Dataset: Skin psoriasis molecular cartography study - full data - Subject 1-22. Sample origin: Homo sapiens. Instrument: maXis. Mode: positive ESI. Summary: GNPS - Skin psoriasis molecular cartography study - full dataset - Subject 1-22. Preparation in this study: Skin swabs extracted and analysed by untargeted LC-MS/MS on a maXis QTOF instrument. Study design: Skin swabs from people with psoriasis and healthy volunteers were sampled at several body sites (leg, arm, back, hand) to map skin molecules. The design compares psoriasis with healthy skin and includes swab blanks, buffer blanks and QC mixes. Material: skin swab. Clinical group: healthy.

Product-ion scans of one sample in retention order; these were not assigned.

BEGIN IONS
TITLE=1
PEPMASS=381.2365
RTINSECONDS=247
129.108 6
167.038 8
167.066 7
184.064 8
228.156 16
254.136 11
287.110 5
291.091 2
305.137 8
310.156 9
313.247 32
314.245 12
331.228 7
335.150 5
350.162 3
362.233 4
381.236 100
END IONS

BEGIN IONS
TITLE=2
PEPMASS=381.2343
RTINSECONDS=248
128.110 14
155.114 9
173.079 15
236.125 8
247.169 9
259.128 5
289.185 6
310.155 11
313.250 50
314.233 9
345.229 8
346.201 6
348.225 5
349.007 6
363.189 6
364.162 8
379.226 8
381.234 100
END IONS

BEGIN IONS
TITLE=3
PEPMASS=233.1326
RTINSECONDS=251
86.097 22
91.053 31
105.069 37
179.078 15
192.087 21
192.937 17
201.074 12
203.091 15
204.089 13
207.995 13
217.109 11
218.102 26
233.132 100
END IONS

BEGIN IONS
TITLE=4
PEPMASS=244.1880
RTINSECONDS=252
101.060 14
104.074 12
146.974 11
180.173 8
181.158 9
186.148 5
199.193 7
202.978 13
214.141 16
226.179 100
226.220 11
227.163 11
229.803 2
END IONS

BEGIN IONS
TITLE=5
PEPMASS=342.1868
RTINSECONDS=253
99.078 13
153.091 11
187.072 8
228.160 100
230.157 7
237.050 14
239.114 14
251.155 12
268.156 39
291.064 8
308.183 14
310.165 68
311.152 10
312.180 10
313.056 13
318.916 13
340.672 4
342.189 49
END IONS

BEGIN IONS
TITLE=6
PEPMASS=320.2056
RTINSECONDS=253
99.043 16
118.125 17
119.974 3
173.138 15
174.082 11
214.140 25
215.155 10
228.164 100
229.169 12
229.886 3
246.171 84
247.170 15
256.159 23
279.186 8
301.146 11
END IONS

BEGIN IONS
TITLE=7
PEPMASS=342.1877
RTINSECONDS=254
95.084 11
228.159 79
229.161 9
237.138 10
257.084 6
267.044 9
268.154 32
269.159 6
281.133 5
284.186 9
301.140 8
310.162 100
310.211 7
311.157 6
312.167 6
325.094 9
340.258 8
342.188 97
END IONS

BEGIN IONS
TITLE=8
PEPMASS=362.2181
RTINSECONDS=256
100.110 18
101.058 19
129.056 21
167.069 21
181.078 16
186.144 24
209.050 21
214.141 27
215.151 28
217.065 21
218.953 17
228.160 60
242.176 21
246.167 100
247.170 32
248.178 24
264.121 21
298.080 31
END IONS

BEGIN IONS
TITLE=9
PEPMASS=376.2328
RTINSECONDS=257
111.043 15
118.128 23
214.148 32
215.146 13
228.164 47
233.151 19
242.177 44
243.178 16
244.174 15
260.185 100
261.188 15
270.171 31
271.107 12
295.008 16
302.194 27
304.107 19
360.273 13
376.229 48
END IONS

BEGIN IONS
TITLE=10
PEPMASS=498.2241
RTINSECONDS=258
109.065 10
118.085 7
183.117 6
203.111 7
231.120 7
237.126 7
309.189 6
311.181 6
339.170 9
389.030 8
398.201 7
435.202 8
436.235 12
457.198 100
458.207 32
459.226 11
475.206 73
476.224 24
END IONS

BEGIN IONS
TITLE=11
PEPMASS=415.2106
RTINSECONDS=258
133.062 11
169.070 11
171.081 16
214.128 12
224.112 18
235.116 17
241.156 12
253.119 12
253.172 12
261.128 11
263.141 14
281.152 27
321.157 11
327.165 12
339.165 13
357.165 18
397.197 33
415.216 100
END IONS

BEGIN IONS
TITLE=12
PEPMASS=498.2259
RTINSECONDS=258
121.108 6
123.083 5
171.082 4
199.121 5
213.124 7
243.100 4
249.129 7
275.144 4
283.175 4
303.139 5
340.168 10
436.213 6
457.199 100
458.203 13
459.203 15
475.210 38
476.210 11
498.224 8
END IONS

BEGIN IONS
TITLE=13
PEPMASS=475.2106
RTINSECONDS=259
125.095 25
147.073 20
162.065 23
165.041 21
167.078 38
171.082 27
265.169 24
268.130 24
283.182 20
286.039 25
351.179 21
361.219 20
397.206 30
415.214 43
416.230 21
435.218 100
436.221 20
473.219 20
END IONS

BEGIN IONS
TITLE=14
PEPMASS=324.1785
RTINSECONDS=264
115.074 4
129.057 8
173.084 4
242.173 56
243.178 17
244.182 5
263.077 3
273.137 1
285.289 5
305.200 5
324.175 100
END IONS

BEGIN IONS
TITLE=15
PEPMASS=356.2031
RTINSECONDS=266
215.131 23
216.126 12
228.160 11
229.070 11
241.912 11
242.176 100
276.079 15
282.164 37
287.154 6
296.028 10
316.241 15
316.969 5
324.182 42
325.185 22
339.216 10
354.265 12
356.205 59
END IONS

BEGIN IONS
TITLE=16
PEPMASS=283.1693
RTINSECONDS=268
95.086 7
107.049 100
107.922 2
108.054 5
133.103 5
143.087 6
147.079 4
163.117 4
189.128 23
190.135 9
213.122 4
221.003 6
223.085 5
265.153 4
266.097 6
278.129 4
281.151 4
283.166 64
END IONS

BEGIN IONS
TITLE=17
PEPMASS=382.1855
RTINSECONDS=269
95.055 8
126.052 7
195.092 8
199.146 9
208.089 8
214.142 100
227.088 11
237.112 12
259.171 8
311.951 7
312.210 6
332.181 7
347.209 8
349.195 7
357.151 9
366.068 8
380.214 23
382.184 89
END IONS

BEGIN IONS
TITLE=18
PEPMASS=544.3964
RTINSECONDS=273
100.114 5
105.059 5
168.977 6
214.142 30
216.162 5
228.160 6
249.150 5
251.155 5
284.119 5
299.192 5
313.248 100
314.252 23
315.255 7
424.492 6
465.227 9
498.482 5
526.383 10
544.395 37
END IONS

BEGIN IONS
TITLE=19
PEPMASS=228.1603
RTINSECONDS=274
140.058 15
211.175 16
228.158 100
END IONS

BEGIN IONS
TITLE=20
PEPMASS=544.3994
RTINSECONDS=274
95.011 4
100.109 4
133.091 5
154.130 5
186.153 12
214.140 27
215.146 7
229.109 4
263.089 4
288.119 8
313.249 100
314.249 36
427.274 9
497.249 8
507.510 6
526.391 7
527.392 5
544.405 41
END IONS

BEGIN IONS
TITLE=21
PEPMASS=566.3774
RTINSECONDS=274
99.985 7
125.099 6
154.123 9
217.988 7
227.126 5
236.092 7
254.144 8
312.277 7
313.248 100
314.246 8
325.031 7
335.233 27
392.215 5
392.922 9
447.185 8
449.284 8
453.947 8
566.378 95
END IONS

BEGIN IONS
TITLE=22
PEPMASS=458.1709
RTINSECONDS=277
100.114 20
154.123 6
173.082 30
186.148 25
196.134 62
197.135 6
214.144 77
215.142 14
228.160 100
229.161 18
313.246 13
314.197 5
342.192 65
343.191 12
399.247 6
414.214 13
441.294 40
458.171 41
END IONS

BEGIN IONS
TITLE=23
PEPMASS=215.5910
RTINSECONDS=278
100.111 55
101.115 38
112.077 33
172.096 45
186.146 100
187.152 74
191.035 41
END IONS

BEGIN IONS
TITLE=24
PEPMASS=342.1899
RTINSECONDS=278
142.120 10
173.079 6
196.130 18
197.136 26
231.049 9
241.306 4
262.132 12
313.064 13
342.188 100
END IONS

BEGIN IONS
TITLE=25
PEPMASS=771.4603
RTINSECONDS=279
214.143 1
228.158 36
229.160 4
250.138 2
376.274 1
380.241 1
396.200 54
397.201 12
398.251 100
399.254 21
400.256 4
END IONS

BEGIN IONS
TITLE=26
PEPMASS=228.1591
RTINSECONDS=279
158.066 4
163.937 5
167.137 4
181.017 5
186.955 2
193.153 7
201.081 8
201.148 2
209.156 7
219.095 11
221.039 4
228.159 100
END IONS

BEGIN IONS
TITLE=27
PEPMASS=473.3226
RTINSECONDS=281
96.045 3
172.102 3
210.154 3
228.159 100
229.161 16
230.011 3
238.999 3
249.051 3
254.111 4
286.167 3
327.262 4
356.206 7
370.007 2
411.233 3
455.306 4
455.337 4
471.234 5
473.327 12
END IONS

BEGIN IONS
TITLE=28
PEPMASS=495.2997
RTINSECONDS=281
131.085 5
143.083 5
171.095 6
186.148 4
210.152 5
213.076 4
228.162 100
229.162 7
263.204 6
268.147 26
269.160 11
310.168 4
327.267 34
329.271 4
349.243 7
349.265 10
377.155 6
495.306 81
END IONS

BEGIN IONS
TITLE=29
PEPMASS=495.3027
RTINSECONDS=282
186.145 3
210.141 4
228.158 87
229.170 9
230.161 6
242.175 24
243.176 3
250.137 2
268.149 32
269.155 6
309.223 3
327.261 48
328.267 6
329.267 5
349.247 5
350.252 3
460.310 2
495.303 100
END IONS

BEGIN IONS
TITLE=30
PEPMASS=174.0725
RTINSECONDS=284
99.043 100
150.019 66
END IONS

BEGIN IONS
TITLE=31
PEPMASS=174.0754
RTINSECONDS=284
99.041 100
149.942 58
END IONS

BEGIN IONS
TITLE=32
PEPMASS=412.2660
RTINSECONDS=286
125.096 4
183.063 3
207.059 3
213.163 3
219.067 3
228.164 4
239.123 3
242.176 9
243.178 3
249.064 3
260.058 3
273.218 3
281.191 3
289.174 3
387.204 3
394.270 3
410.213 14
412.268 100
END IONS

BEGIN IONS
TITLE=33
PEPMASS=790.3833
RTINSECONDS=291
105.069 14
106.074 3
111.045 3
121.065 7
159.084 3
185.090 3
205.087 3
228.159 6
267.119 14
387.178 100
388.182 16
388.232 3
389.176 3
404.207 27
405.206 7
407.232 3
409.156 16
741.412 3
END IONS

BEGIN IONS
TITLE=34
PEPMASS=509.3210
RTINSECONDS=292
86.069 10
107.083 13
141.060 17
154.088 11
167.091 11
203.175 13
210.148 31
228.916 9
242.171 95
268.166 20
305.219 12
327.266 95
328.266 42
335.040 18
335.186 13
437.950 9
451.277 11
509.324 100
END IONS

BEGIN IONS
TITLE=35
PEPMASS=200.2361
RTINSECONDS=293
109.064 14
200.235 100
END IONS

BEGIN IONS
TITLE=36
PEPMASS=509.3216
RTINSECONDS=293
123.085 15
176.132 10
210.151 28
211.151 12
224.064 11
255.126 10
304.887 10
309.148 11
311.055 9
327.262 62
328.268 11
329.274 14
331.220 12
339.214 13
402.128 20
442.191 12
475.296 16
509.324 100
END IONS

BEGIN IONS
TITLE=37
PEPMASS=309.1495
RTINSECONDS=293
107.050 11
107.088 8
129.053 17
161.061 9
162.069 12
171.085 8
173.082 12
175.077 8
206.070 8
207.072 7
209.071 9
213.100 7
227.111 7
249.133 7
259.150 7
277.158 7
278.124 12
309.152 100
END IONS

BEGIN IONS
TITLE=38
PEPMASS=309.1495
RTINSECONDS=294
117.067 22
129.056 16
133.062 25
145.122 19
153.058 17
159.967 18
173.080 34
185.093 18
187.079 22
233.095 23
250.133 19
255.167 19
267.100 18
277.163 25
282.157 19
291.183 21
295.128 18
309.145 100
END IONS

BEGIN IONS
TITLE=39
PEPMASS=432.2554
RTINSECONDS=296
196.133 9
214.143 14
228.158 100
229.163 30
277.215 7
286.202 66
287.158 10
295.001 9
304.043 8
342.189 13
343.194 11
362.956 6
372.258 8
378.307 8
390.232 11
403.213 10
412.158 8
430.356 7
END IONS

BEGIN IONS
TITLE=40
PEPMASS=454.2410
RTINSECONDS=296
99.044 11
100.891 9
214.147 16
226.020 12
228.156 58
245.121 12
286.206 57
307.189 11
308.179 9
332.161 15
334.266 9
339.242 8
379.178 10
415.239 8
422.235 12
430.149 8
452.255 19
454.244 100
END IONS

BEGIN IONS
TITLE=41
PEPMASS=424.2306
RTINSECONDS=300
120.069 1
129.085 1
154.082 2
183.064 3
211.148 1
232.138 2
242.175 93
243.179 12
244.187 1
409.265 1
424.229 100
END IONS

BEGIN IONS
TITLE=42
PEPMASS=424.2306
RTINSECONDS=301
186.112 1
232.129 1
242.175 100
243.178 13
424.232 80
END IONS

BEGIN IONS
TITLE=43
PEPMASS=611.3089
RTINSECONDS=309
177.083 9
194.109 7
211.094 10
226.045 10
239.128 12
245.131 9
253.182 6
265.133 8
277.148 7
357.219 6
415.229 9
423.197 7
424.197 10
437.211 18
471.158 7
497.253 7
538.260 10
611.302 100
END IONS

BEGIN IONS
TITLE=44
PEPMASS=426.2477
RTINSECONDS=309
127.115 7
128.105 8
228.158 10
236.052 5
243.185 3
255.085 5
295.154 5
299.143 6
331.212 8
358.261 77
358.804 3
359.228 7
359.264 26
360.255 8
369.190 9
381.236 8
408.314 6
426.248 100
END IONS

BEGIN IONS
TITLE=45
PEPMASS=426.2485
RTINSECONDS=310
86.096 7
191.143 9
200.029 8
201.164 10
214.141 12
270.212 7
276.219 7
288.930 8
299.155 13
320.198 8
341.033 11
358.258 75
359.259 21
380.228 7
385.153 9
409.269 7
424.260 7
426.246 100
END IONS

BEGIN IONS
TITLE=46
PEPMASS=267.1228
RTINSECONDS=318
113.060 38
119.051 100
120.055 31
131.070 43
197.011 26
211.130 55
221.194 62
230.268 15
247.082 46
250.149 55
265.190 34
267.127 53
END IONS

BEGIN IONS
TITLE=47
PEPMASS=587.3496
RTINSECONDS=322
173.086 4
209.054 2
214.136 2
228.159 100
228.243 3
229.161 25
247.077 2
282.026 2
287.062 2
307.158 3
327.150 3
342.190 9
358.266 11
399.248 2
441.282 3
513.233 2
553.317 3
587.352 8
END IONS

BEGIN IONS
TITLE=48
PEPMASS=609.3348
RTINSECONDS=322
154.122 6
167.110 5
172.093 5
191.103 4
221.157 4
228.159 100
229.161 16
236.125 11
268.157 4
329.151 4
340.038 4
351.261 4
358.257 17
382.182 22
441.294 8
463.275 9
464.297 4
609.336 67
END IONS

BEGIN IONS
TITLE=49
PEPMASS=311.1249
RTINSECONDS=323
175.107 12
179.097 14
229.161 11
249.192 9
253.157 8
254.134 12
265.062 8
266.102 12
280.221 6
291.201 10
311.127 100
END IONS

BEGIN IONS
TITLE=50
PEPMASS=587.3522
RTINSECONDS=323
125.096 3
137.128 3
154.116 2
173.084 2
196.130 9
209.161 4
214.151 6
227.135 3
228.159 100
229.163 10
233.128 3
270.177 3
289.147 6
342.189 22
358.256 29
441.296 7
515.260 3
587.360 12
END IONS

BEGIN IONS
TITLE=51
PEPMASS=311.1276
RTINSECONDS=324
117.094 100
124.117 64
139.077 84
142.923 60
164.120 57
180.108 64
182.126 75
233.885 31
END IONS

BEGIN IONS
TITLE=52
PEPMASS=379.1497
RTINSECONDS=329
99.043 11
109.104 8
187.785 3
237.012 6
239.162 8
259.165 8
260.102 8
267.173 6
294.203 5
317.207 5
319.125 9
327.204 8
379.147 100
END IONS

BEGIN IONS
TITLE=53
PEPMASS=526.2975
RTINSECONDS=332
101.070 7
141.095 6
163.118 7
172.098 11
173.082 7
214.149 7
226.173 6
228.158 100
229.159 21
243.158 7
259.129 7
299.147 25
300.143 13
358.261 49
380.240 9
510.341 6
524.633 6
526.297 89
END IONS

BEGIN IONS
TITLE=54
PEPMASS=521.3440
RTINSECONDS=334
97.065 1
154.126 2
173.081 6
196.138 6
214.129 2
228.159 100
229.165 18
229.914 1
230.168 2
242.180 1
251.122 1
342.186 8
343.208 3
358.258 37
359.261 7
360.269 2
504.317 19
505.324 8
END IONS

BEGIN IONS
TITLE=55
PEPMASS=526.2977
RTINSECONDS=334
154.120 1
214.143 3
228.160 64
229.162 13
230.162 2
299.145 15
300.150 3
301.154 1
344.190 1
358.258 52
359.262 11
360.260 1
380.240 11
381.243 4
391.181 1
526.297 100
END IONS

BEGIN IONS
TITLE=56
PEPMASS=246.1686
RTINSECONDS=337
118.125 19
124.088 16
135.122 15
189.161 12
214.141 72
246.170 100
END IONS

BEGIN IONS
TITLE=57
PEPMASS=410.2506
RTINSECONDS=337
83.083 9
165.089 5
169.116 5
228.157 51
229.160 7
268.152 25
280.255 5
310.103 6
310.163 100
311.166 18
312.176 5
317.091 7
322.171 5
331.972 7
375.248 5
392.244 13
395.251 8
410.253 37
END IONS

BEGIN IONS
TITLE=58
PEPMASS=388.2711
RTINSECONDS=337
110.110 5
129.059 5
153.156 4
154.130 5
173.134 6
186.148 8
214.141 29
228.159 100
229.157 7
241.027 4
246.170 51
247.174 9
257.203 4
258.280 4
275.188 5
303.135 4
342.276 4
360.153 5
END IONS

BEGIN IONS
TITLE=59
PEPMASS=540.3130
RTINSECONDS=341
109.107 3
169.046 3
185.114 4
203.122 3
210.148 2
228.161 22
232.132 7
242.176 100
243.179 15
299.145 18
300.147 2
301.152 4
313.165 3
357.238 3
372.274 50
373.286 6
480.493 4
540.316 94
END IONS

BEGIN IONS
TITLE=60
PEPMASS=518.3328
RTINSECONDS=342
121.101 4
125.094 3
186.111 4
202.040 3
210.147 9
211.152 9
228.159 18
229.171 3
242.175 100
243.172 10
247.170 4
357.205 3
372.275 63
373.280 12
377.271 3
456.278 3
463.320 3
518.337 12
END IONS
